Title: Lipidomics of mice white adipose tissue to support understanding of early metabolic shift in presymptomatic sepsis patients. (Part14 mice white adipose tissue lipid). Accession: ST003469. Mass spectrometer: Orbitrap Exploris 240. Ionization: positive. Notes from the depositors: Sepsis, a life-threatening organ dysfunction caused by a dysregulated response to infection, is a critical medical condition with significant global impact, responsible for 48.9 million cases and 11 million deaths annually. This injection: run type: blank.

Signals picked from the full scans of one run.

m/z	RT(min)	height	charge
262.238	0.70	8.0e6	1
267.195	0.71	3.6e5	1
244.227	0.74	8.9e5	1
460.269	0.74	5.9e5	1
226.217	0.74	3.4e5	1
415.212	0.75	8.2e5	-
488.301	0.75	6.7e5	1
202.180	0.75	3.7e5	-
318.300	0.78	5.7e5	1
274.274	0.79	2.1e7	1
334.295	0.80	3.9e5	1
230.248	0.81	7.6e6	1
295.227	0.81	3.5e5	1
316.265	0.82	2.6e5	1
290.269	0.84	2.0e7	1
253.180	0.85	4.2e5	1
244.263	0.85	2.9e5	-
288.253	0.86	4.3e5	1
288.290	0.87	8.4e5	1
272.258	0.89	1.9e6	1
254.248	0.89	3.8e5	1
230.211	0.90	3.0e5	1
304.285	0.92	8.8e5	1
302.305	0.97	1.3e6	1
258.279	1.02	4.8e5	1
318.300	1.05	8.6e5	1
297.082	1.07	1.6e6	-
223.064	1.07	1.1e6	-
389.112	1.07	7.8e5	1
299.062	1.07	6.6e5	-
371.101	1.07	6.2e5	1
411.094	1.07	4.1e5	1
427.068	1.07	3.2e5	1
298.082	1.07	3.1e5	-
434.170	1.07	3.0e5	1
281.051	1.07	2.4e5	-
258.243	1.16	9.0e5	1
402.358	1.41	3.7e5	1
529.399	1.42	1.2e7	1
463.131	1.42	3.1e6	1
371.101	1.42	1.8e6	1
297.082	1.42	1.4e6	-
445.120	1.42	1.3e6	1
223.064	1.42	1.2e6	-
528.392	1.42	7.3e5	-
299.062	1.42	6.5e5	1
480.157	1.42	6.2e5	1
501.087	1.42	4.4e5	1
485.113	1.42	3.7e5	1
298.082	1.42	3.2e5	-
299.078	1.42	2.3e5	1
508.189	1.43	1.2e6	1
636.424	1.45	3.5e5	1
487.353	1.48	6.0e5	1
654.332	1.57	1.5e7	1
710.395	1.57	7.1e6	1
637.305	1.57	4.1e6	1
696.380	1.57	1.5e6	1
659.287	1.57	4.0e5	1
738.426	1.57	2.6e5	1
682.363	1.58	4.1e6	1
680.348	1.58	5.7e5	1
219.174	1.69	2.3e5	-
582.208	2.00	1.1e6	1
430.389	2.00	2.9e5	1
554.176	2.01	4.3e6	1
371.101	2.01	3.8e6	1
537.149	2.01	1.0e6	1
519.139	2.01	3.6e5	1
355.070	2.01	3.1e5	1
223.064	2.01	2.7e5	-
596.223	2.01	2.6e5	1
270.316	2.08	7.4e5	1
371.101	2.23	7.6e5	1
445.120	2.92	2.8e5	1
628.195	2.93	6.4e6	1
371.101	2.93	7.4e5	1
656.226	2.93	5.9e5	1
223.064	2.93	5.3e5	-
611.168	2.93	3.2e5	1
445.120	3.24	6.7e5	1
522.204	3.24	5.0e5	1
521.118	3.39	1.1e6	1
299.062	3.39	3.9e5	-
223.064	3.39	3.0e5	-
538.145	3.46	1.5e6	1
368.425	3.57	3.4e5	1
538.145	3.59	1.2e6	1
521.118	3.59	9.6e5	1
702.214	3.75	9.0e6	1
730.245	3.75	4.4e5	1
338.342	3.94	3.4e5	1
566.176	4.14	2.3e5	1
596.223	4.17	7.5e5	1
640.195	4.36	3.0e5	1
595.137	4.37	4.7e5	1
297.082	4.37	2.5e5	1
612.164	4.38	3.3e6	-
614.162	4.38	1.3e6	1
613.164	4.41	1.8e6	-
566.176	4.45	2.6e5	1
801.552	4.52	3.7e5	1
822.481	4.52	2.6e5	1
776.232	4.78	5.8e6	1
804.264	4.78	3.3e5	1
610.403	4.99	2.6e5	1
640.195	5.43	8.4e5	1
670.242	5.44	5.3e5	1
640.195	5.73	3.0e5	1
686.182	5.74	2.2e6	1
688.181	5.79	1.1e6	1
850.251	6.19	3.3e6	1
878.283	6.20	2.7e5	1
759.588	6.62	9.8e5	1
570.548	6.62	3.9e5	1
742.562	6.62	2.6e5	1
738.647	7.04	3.4e6	1
744.261	7.20	3.8e5	1
714.214	7.21	6.2e5	1
536.165	7.25	1.6e6	1
760.200	7.60	6.9e5	1
924.270	8.08	1.8e6	1
753.613	8.23	3.0e7	1
752.607	8.23	1.9e6	-
775.595	8.23	6.9e5	1
711.566	8.86	2.5e5	-
490.426	9.27	8.2e5	1
473.399	9.27	4.2e5	1
546.488	9.28	8.5e5	1
518.457	9.28	5.3e5	1
532.473	9.29	2.7e5	1
610.185	9.60	1.3e6	1
379.014	9.83	3.4e5	-
998.289	10.57	1.1e6	1
736.543	10.58	5.6e6	1
723.532	10.58	3.3e5	-
764.574	10.58	2.7e5	1
681.484	10.59	4.2e5	1
663.454	10.61	1.2e6	1
680.480	10.63	8.9e5	-
738.550	10.63	7.5e5	1
722.528	10.63	6.0e5	-
708.512	10.65	1.1e6	1
685.436	10.65	3.0e5	-
684.203	12.34	5.8e5	1
512.416	13.15	3.6e5	-
789.577	13.15	2.8e5	-
796.335	13.16	3.7e5	-
556.442	13.16	2.9e5	-
869.448	13.16	2.7e5	-
1068.043	13.16	2.6e5	-
806.257	13.16	2.5e5	-
765.063	13.17	3.5e5	-
570.458	13.17	3.3e5	-
1082.553	13.17	3.0e5	-
791.911	13.17	2.8e5	-
810.927	13.17	2.4e5	-
770.815	13.17	2.3e5	-
745.549	13.19	6.3e5	-
760.059	13.19	3.4e5	2
758.057	13.19	3.2e5	-
1097.064	13.19	3.2e5	-
869.251	13.19	2.8e5	-
780.073	13.19	2.6e5	-
704.516	13.19	2.5e5	-
728.536	13.19	2.4e5	-
805.593	13.20	5.9e5	-
785.329	13.20	4.6e5	-
741.547	13.20	4.0e5	-
805.342	13.20	3.7e5	-
818.598	13.20	3.5e5	-
909.238	13.20	3.0e5	1
908.237	13.20	2.8e5	-
775.067	13.20	2.4e5	-
1072.308	13.21	2.7e6	1
723.532	13.21	8.2e5	-
803.590	13.21	7.7e5	-
778.579	13.21	5.8e5	-
836.618	13.21	5.5e5	-
805.216	13.21	5.1e5	-
739.552	13.21	4.4e5	-
847.619	13.21	4.3e5	-
438.379	13.21	4.1e5	-
740.550	13.21	3.7e5	-
790.830	13.21	3.6e5	-
468.389	13.21	3.5e5	-
778.073	13.21	3.3e5	-
767.315	13.21	3.0e5	-
781.741	13.21	2.9e5	3
751.053	13.21	2.8e5	-
881.460	13.21	2.6e5	-
682.180	13.21	2.4e5	-
749.051	13.21	2.3e5	-
482.405	13.22	4.4e5	-
767.190	13.22	4.4e5	-
867.637	13.22	4.4e5	-
783.701	13.22	4.3e5	-
825.606	13.22	4.3e5	-
818.354	13.22	4.2e5	-
747.057	13.22	4.0e5	2
779.699	13.22	3.9e5	-
755.555	13.22	3.6e5	-
1096.810	13.22	3.5e5	2
716.524	13.22	3.2e5	-
614.484	13.22	3.0e5	-
760.226	13.22	3.0e5	3
720.537	13.22	2.7e5	-
778.198	13.22	2.6e5	-
452.395	13.22	2.5e5	-
743.048	13.22	2.5e5	-
768.702	13.22	2.5e5	-
1096.562	13.22	2.4e5	-
584.473	13.22	2.4e5	-
807.094	13.23	6.1e5	2
823.605	13.23	6.0e5	-
753.559	13.23	5.5e5	-
779.825	13.23	4.7e5	-
787.204	13.23	4.6e5	-
811.097	13.23	4.5e5	-
787.079	13.23	4.2e5	-
774.320	13.23	4.0e5	-
788.831	13.23	3.9e5	-
836.239	13.23	3.6e5	-
842.617	13.23	3.4e5	-
881.057	13.23	3.2e5	-
785.203	13.23	3.2e5	-
781.824	13.23	2.9e5	-
896.657	13.23	2.8e5	-
726.534	13.23	2.7e5	-
733.546	13.23	2.5e5	2
933.693	13.23	2.4e5	-
794.334	13.24	5.6e5	-
526.431	13.24	4.5e5	-
820.102	13.24	4.5e5	2
777.948	13.24	4.2e5	-
761.436	13.24	4.2e5	-
875.648	13.24	4.1e5	1
858.249	13.24	3.6e5	-
765.188	13.24	3.4e5	-
752.560	13.24	3.3e5	-
774.448	13.24	3.3e5	-
768.816	13.24	3.2e5	-
761.684	13.24	2.9e5	-
856.305	13.24	2.8e5	3
734.542	13.24	2.8e5	-
770.694	13.24	2.6e5	-
934.683	13.24	2.5e5	-
787.329	13.24	2.5e5	-
774.570	13.25	8.3e5	-
776.573	13.25	6.6e5	-
743.548	13.25	6.5e5	-
794.085	13.25	5.9e5	2
781.577	13.25	5.5e5	-
776.196	13.25	5.2e5	-
810.721	13.25	5.1e5	-
754.890	13.25	5.0e5	3
840.119	13.25	5.0e5	2
750.219	13.25	4.6e5	3
763.067	13.25	4.6e5	-
735.541	13.25	4.5e5	-
807.218	13.25	4.5e5	-
796.086	13.25	4.5e5	-
814.473	13.25	4.5e5	-
763.312	13.25	4.5e5	-
808.846	13.25	4.3e5	-
819.977	13.25	4.2e5	-
738.044	13.25	3.9e5	-
781.700	13.25	3.8e5	-
904.473	13.25	3.8e5	-
814.349	13.25	3.8e5	-
904.673	13.25	3.7e5	-
965.712	13.25	3.6e5	-
1111.321	13.25	3.4e5	-
849.626	13.25	3.4e5	-
801.842	13.25	3.3e5	-
878.646	13.25	3.3e5	-
772.692	13.25	3.1e5	-
1053.279	13.25	3.0e5	-
756.056	13.25	2.9e5	-
852.624	13.25	2.9e5	-
798.920	13.25	2.7e5	-
952.700	13.25	2.6e5	3
813.096	13.25	2.4e5	-
861.632	13.26	6.4e5	-
761.561	13.26	5.7e5	1
801.713	13.26	5.6e5	-
834.616	13.26	5.5e5	-
819.724	13.26	5.4e5	-
821.729	13.26	5.3e5	-
783.202	13.26	5.2e5	-
794.209	13.26	4.7e5	-
768.567	13.26	4.7e5	-
809.094	13.26	4.6e5	-
827.356	13.26	4.5e5	-
1125.833	13.26	4.3e5	2
828.859	13.26	4.2e5	-
756.667	13.26	4.1e5	-
762.896	13.26	4.1e5	-
772.789	13.26	4.0e5	-
799.960	13.26	3.9e5	-
730.540	13.26	3.9e5	1
768.011	13.26	3.8e5	-
827.234	13.26	3.7e5	-
789.080	13.26	3.7e5	-
754.999	13.26	3.6e5	-
766.941	13.26	3.5e5	-
913.668	13.26	3.5e5	-
904.272	13.26	3.4e5	-
893.661	13.26	3.2e5	-
783.327	13.26	3.1e5	-
936.690	13.26	3.0e5	-
784.576	13.26	2.8e5	2
789.204	13.26	2.7e5	-
1140.844	13.26	2.7e5	-
860.131	13.26	2.5e5	-
759.563	13.27	7.7e5	-
808.719	13.27	5.6e5	-
816.225	13.27	5.6e5	-
828.609	13.27	5.6e5	2
808.970	13.27	5.3e5	-
766.569	13.27	5.3e5	2
823.479	13.27	5.3e5	-
756.560	13.27	5.2e5	1
815.976	13.27	5.0e5	2
785.915	13.27	4.9e5	-
785.689	13.27	4.9e5	-
790.704	13.27	4.9e5	-
823.356	13.27	4.8e5	-
828.984	13.27	4.7e5	-
767.899	13.27	4.6e5	-
915.677	13.27	4.3e5	-
764.781	13.27	4.2e5	-
812.720	13.27	4.2e5	-
764.895	13.27	4.2e5	-
843.494	13.27	4.1e5	-
823.105	13.27	4.0e5	-
1140.342	13.27	3.9e5	-
797.836	13.27	3.9e5	-
806.847	13.27	3.9e5	-
772.320	13.27	3.8e5	-
740.219	13.27	3.7e5	-
719.537	13.27	3.7e5	-
788.954	13.27	3.6e5	-
907.668	13.27	3.5e5	-
763.440	13.27	3.5e5	-
1126.085	13.27	3.2e5	-
750.109	13.27	3.2e5	-
765.313	13.27	3.2e5	-
764.574	13.28	1.0e6	-
801.589	13.28	7.4e5	-
810.598	13.28	7.3e5	1
816.099	13.28	7.0e5	-
783.453	13.28	6.8e5	-
830.609	13.28	6.2e5	-
821.605	13.28	6.0e5	1
856.254	13.28	6.0e5	-
803.343	13.28	6.0e5	-
779.243	13.28	5.9e5	3
783.577	13.28	5.8e5	3
817.605	13.28	5.5e5	2
838.115	13.28	5.4e5	-
823.229	13.28	5.3e5	-
841.619	13.28	5.2e5	-
869.647	13.28	5.2e5	-
835.990	13.28	5.1e5	-
868.762	13.28	4.7e5	-
843.244	13.28	4.7e5	-
797.964	13.28	4.7e5	-
761.449	13.28	4.6e5	-
797.587	13.28	4.5e5	2
624.237	13.28	4.5e5	1
894.660	13.28	4.4e5	-
835.868	13.28	4.2e5	-
751.665	13.28	4.1e5	-
796.461	13.28	4.1e5	-
830.858	13.28	3.8e5	-
1140.594	13.28	3.7e5	-
796.210	13.28	3.6e5	-
780.907	13.28	3.5e5	-
1082.302	13.28	3.5e5	-
797.030	13.28	3.0e5	-
496.421	13.28	3.0e5	-
540.447	13.28	2.8e5	-
738.657	13.28	2.7e5	-
787.245	13.29	7.4e5	3
775.908	13.29	6.9e5	-
832.610	13.29	6.5e5	-
799.591	13.29	6.3e5	-
797.714	13.29	6.0e5	2
845.120	13.29	5.6e5	-
780.684	13.29	5.5e5	3
812.349	13.29	5.3e5	2
857.632	13.29	5.3e5	-
890.653	13.29	5.2e5	-
776.018	13.29	5.1e5	-
812.098	13.29	4.7e5	-
810.346	13.29	4.7e5	-
763.118	13.29	4.2e5	-
758.224	13.29	4.2e5	-
1154.853	13.29	4.2e5	-
